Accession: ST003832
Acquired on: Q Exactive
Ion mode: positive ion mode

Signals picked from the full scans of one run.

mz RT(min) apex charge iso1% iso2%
306.014 8.66 1.0e5 - - -
144.048 8.66 1.0e5 - - -
393.290 8.66 9.6e4 - - -
376.175 8.66 9.3e4 - - -
178.059 8.66 8.5e4 - - -
421.335 8.66 6.9e4 - - -
157.083 8.66 6.7e4 - - -
350.120 8.66 6.2e4 - - -
367.163 8.66 4.6e4 - - -
167.045 8.69 4.9e5 - - -
130.063 8.69 4.0e5 - - -
122.096 8.69 4.0e5 1 16 -
322.124 8.69 3.0e5 - - -
135.096 8.69 2.1e5 - - -
249.119 8.69 1.2e5 - - -
204.064 8.69 1.2e5 - - -
323.108 8.69 1.1e5 - - -
87.063 8.69 1.0e5 - - -
379.097 8.69 9.1e4 - - -
75.055 8.69 8.6e4 - - -
308.123 8.69 7.8e4 - - -
71.072 8.69 6.0e4 - - -
258.546 8.69 5.3e4 - - -
146.081 8.69 4.6e4 - - -
332.095 8.71 3.4e5 - - -
402.132 8.71 2.8e5 - - -
71.073 8.71 1.4e5 - - -
281.096 8.71 1.2e5 - - -
258.980 8.71 1.1e5 - - -
241.022 8.71 1.1e5 - - -
111.019 8.71 8.1e4 - - -
226.122 8.71 8.0e4 - - -
257.672 8.71 6.3e4 - - -
132.072 8.74 2.1e5 - - -
98.984 8.74 2.0e5 - - -
380.111 8.74 1.9e5 - - -
296.065 8.74 1.2e5 - - -
178.159 8.74 1.0e5 - - -
316.162 8.74 9.1e4 - - -
424.114 8.74 8.5e4 - - -
473.264 8.74 8.0e4 - - -
165.051 8.74 6.1e4 - - -
104.112 8.74 5.9e4 - - -
259.107 8.76 4.8e5 - - -
292.102 8.76 3.0e5 - - -
86.096 8.76 2.1e5 - - -
258.132 8.76 1.8e5 - - -
247.030 8.76 9.5e4 - - -
515.213 8.76 9.5e4 - - -
401.136 8.76 8.5e4 - - -
203.074 8.76 8.1e4 - - -
152.071 8.76 6.4e4 - - -
163.133 8.76 6.2e4 - - -
216.086 8.76 5.4e4 - - -
202.118 8.76 5.0e4 - - -
117.066 8.76 4.7e4 - - -
456.115 8.76 4.7e4 - - -
87.055 8.76 4.0e4 - - -
499.216 8.78 2.8e5 1 26 -
176.092 8.78 2.4e5 - - -
257.996 8.78 2.4e5 - - -
284.106 8.78 1.4e5 - - -
122.071 8.78 1.2e5 - - -
460.110 8.78 6.7e4 - - -
93.059 8.78 6.0e4 - - -
150.027 8.78 4.5e4 - - -
336.087 8.81 3.6e5 1 18 -
433.331 8.81 1.2e5 - - -
362.083 8.81 8.5e4 - - -
312.120 8.81 7.2e4 - - -
181.008 8.81 7.0e4 - - -
241.154 8.81 6.8e4 - - -
411.104 8.81 6.4e4 - - -
469.198 8.81 5.9e4 - - -
147.055 8.81 5.8e4 - - -
106.086 8.81 5.5e4 - - -
189.051 8.81 5.4e4 - - -
142.086 8.81 4.8e4 - - -
252.120 8.83 2.9e5 - - -
294.108 8.83 2.4e5 - - -
175.073 8.83 2.2e5 - - -
119.045 8.83 2.0e5 - - -
230.095 8.83 9.2e4 - - -
176.080 8.83 7.8e4 - - -
190.097 8.83 6.6e4 - - -
441.407 8.83 5.4e4 - - -
405.209 8.86 1.8e5 - - -
230.186 8.86 8.9e4 - - -
463.144 8.86 6.6e4 - - -
125.090 8.86 5.7e4 - - -
110.289 8.86 4.6e4 - - -
331.002 8.86 4.3e4 - - -
688.113 8.88 2.4e5 - - -
296.097 8.88 1.4e5 - - -
285.104 8.88 1.3e5 - - -
258.004 8.88 1.3e5 - - -
74.014 8.88 5.4e4 - - -
488.235 8.88 4.9e4 - - -
318.078 8.88 4.7e4 - - -
253.103 8.88 4.4e4 - - -
